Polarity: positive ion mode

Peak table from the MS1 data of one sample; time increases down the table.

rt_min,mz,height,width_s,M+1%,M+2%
0.31,107.968,6.1e0,6,-,-
0.31,210.917,5.1e0,4,-,-
0.31,131.988,3.0e0,4,-,-
0.34,139.017,7.1e0,5,-,-
0.35,159.972,1.7e1,5,-,-
0.35,111.014,9.3e0,6,-,-
0.35,101.038,7.4e0,3,-,-
0.35,187.928,4.1e0,4,-,-
0.36,147.050,8.7e0,4,-,-
0.36,113.971,3.4e1,5,-,-
0.36,111.032,2.0e1,4,-,-
0.38,102.015,9.1e0,5,-,-
0.38,153.953,6.1e0,4,-,-
0.39,139.963,1.9e1,8,-,-
0.39,234.936,1.2e1,4,-,-
0.39,131.977,7.1e0,7,-,-
0.44,338.855,5.5e0,5,-,-
0.47,113.965,3.2e1,5,-,-
0.47,159.962,1.0e1,3,-,-
0.47,203.037,3.2e0,4,-,-
0.47,102.090,6.1e0,6,-,-
0.48,149.950,2.3e1,6,-,-
0.48,111.025,2.0e1,6,-,-
0.48,114.078,6.1e0,5,-,-
0.49,101.098,2.0e0,3,-,-
0.51,153.954,9.4e0,4,-,-
0.52,186.960,5.1e1,3,-,-
0.52,102.031,4.2e0,5,-,-
0.52,159.976,1.1e1,4,-,-
0.52,128.027,4.7e0,3,-,-
0.53,100.516,2.0e0,4,-,-
0.54,179.078,1.4e1,5,-,-
0.56,130.964,5.1e1,4,-,-
0.56,143.962,3.9e1,4,-,-
0.57,165.091,3.0e0,3,-,-
0.57,110.024,3.0e0,4,-,-
0.57,151.945,7.1e0,3,-,-
0.57,100.516,2.0e0,4,-,-
0.58,101.046,1.0e1,7,-,-
0.58,112.956,5.1e0,5,-,-
0.59,111.029,2.1e1,7,-,-
0.59,102.010,5.1e0,3,-,-
0.60,143.955,2.9e1,3,-,-
0.60,142.967,2.5e1,8,-,-
0.60,163.954,8.8e0,6,-,-
0.60,130.006,8.3e0,8,-,-
0.60,145.986,4.3e0,3,-,-
0.61,113.964,2.6e1,3,-,-
0.62,114.971,9.1e0,5,-,-
0.62,133.952,3.0e0,3,-,-
0.62,288.902,3.0e0,3,-,-
0.63,186.960,5.6e1,6,-,-
0.63,135.948,1.7e1,6,-,-
0.63,102.095,6.1e0,3,-,-
0.63,126.966,5.1e0,2,-,-
0.63,109.952,3.0e0,3,-,-
0.63,111.034,2.1e1,5,-,-
0.63,303.874,1.3e1,4,-,-
0.65,130.970,6.0e1,7,-,-
0.65,143.963,3.7e1,4,-,-
0.66,128.954,2.7e1,3,-,-
0.69,105.003,4.3e1,5,-,-
0.70,670.840,9.1e1,3,-,-
0.70,296.944,7.1e1,4,-,-
0.70,300.909,4.4e1,4,-,-
0.70,110.267,3.8e1,3,-,-
0.70,116.989,2.8e1,4,-,-
0.71,671.851,8.1e1,3,-,-
0.71,183.965,7.4e1,5,-,-
0.71,130.025,5.6e1,4,-,-
0.71,674.832,1.9e1,4,-,-
0.73,232.926,2.2e1,4,-,-
0.85,298.987,6.9e1,4,-,-
0.90,405.017,7.5e1,3,-,-
0.90,130.966,1.8e1,2,-,-
0.95,109.030,5.8e1,4,-,-
0.95,418.150,5.6e1,4,-,-
0.95,360.142,5.5e1,3,-,-
0.96,120.063,3.7e1,5,-,-
0.96,576.097,7.0e1,6,-,-
0.96,1139.223,4.1e1,4,-,-
0.97,133.059,3.9e1,4,-,-
0.99,433.025,3.3e1,4,-,-
1.00,495.024,7.7e1,9,-,-
1.00,875.108,3.0e1,3,-,-
1.01,134.051,5.5e1,7,-,-
1.01,396.041,9.1e1,5,-,-
1.03,157.019,4.4e1,4,-,-
1.07,143.957,8.1e0,2,-,-
1.09,141.961,4.4e1,2,-,-
1.09,163.059,1.0e1,4,-,-
1.10,130.052,6.9e1,9,-,-
1.11,247.046,4.3e1,4,-,-
1.12,490.176,4.8e1,4,-,-
1.12,120.069,1.9e1,6,-,-
1.12,219.115,6.1e0,5,-,-
1.15,102.057,1.6e1,5,-,-
1.16,134.049,3.1e1,3,-,-
1.17,199.014,2.2e1,5,-,-
1.17,111.020,1.3e1,4,-,-
